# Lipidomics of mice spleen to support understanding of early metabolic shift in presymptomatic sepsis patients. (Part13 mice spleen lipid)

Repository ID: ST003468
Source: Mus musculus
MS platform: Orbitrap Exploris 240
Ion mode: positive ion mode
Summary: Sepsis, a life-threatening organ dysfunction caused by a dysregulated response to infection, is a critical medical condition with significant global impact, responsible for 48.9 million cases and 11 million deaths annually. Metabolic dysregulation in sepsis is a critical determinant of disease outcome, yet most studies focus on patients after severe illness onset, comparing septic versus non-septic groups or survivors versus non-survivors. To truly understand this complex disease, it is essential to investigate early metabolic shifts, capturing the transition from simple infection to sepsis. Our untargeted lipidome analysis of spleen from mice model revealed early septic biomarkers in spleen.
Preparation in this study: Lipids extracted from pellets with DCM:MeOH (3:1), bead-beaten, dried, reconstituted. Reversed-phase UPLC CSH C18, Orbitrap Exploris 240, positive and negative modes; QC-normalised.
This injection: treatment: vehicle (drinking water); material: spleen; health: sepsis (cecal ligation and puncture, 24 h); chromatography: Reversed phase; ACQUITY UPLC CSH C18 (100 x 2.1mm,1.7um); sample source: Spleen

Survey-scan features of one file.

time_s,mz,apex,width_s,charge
492,716.523,6.9e6,8,1
492,746.570,4.2e6,12,-
495,766.575,1.6e7,9,1
497,776.232,2.8e6,9,1
497,748.528,2.8e7,9,1
508,742.538,3.3e6,11,1
508,796.585,2.9e6,9,1
509,718.575,2.4e6,27,-
511,774.543,4.9e6,13,1
519,768.590,2.4e7,11,1
529,772.585,2.4e6,13,1
531,794.606,4.6e7,12,1
534,796.612,6.6e6,12,-
538,724.528,5.5e7,10,1
538,820.621,3.2e6,22,1
538,746.509,3.0e6,10,1
539,810.601,2.6e7,10,1
541,731.606,1.5e7,11,1
543,744.590,1.4e7,14,1
544,834.600,3.1e7,10,1
548,1468.132,6.5e6,7,1
548,734.569,6.6e8,9,1
548,750.543,2.5e7,12,1
548,772.525,7.7e6,10,1
549,756.551,3.3e7,10,1
550,202.078,5.2e6,9,1
552,840.575,5.9e6,10,1
553,770.605,9.2e6,12,1
553,837.618,2.9e6,18,1
565,700.528,2.2e6,10,1
566,760.585,2.6e8,13,1
566,782.567,1.4e7,11,1
566,798.541,3.1e6,11,1
571,818.279,5.4e7,9,1
573,926.251,2.2e6,11,-
573,610.184,1.2e7,9,1
581,611.609,2.9e6,9,1
581,538.519,1.1e7,9,1
581,520.509,6.8e6,9,1
581,560.501,6.6e6,9,1
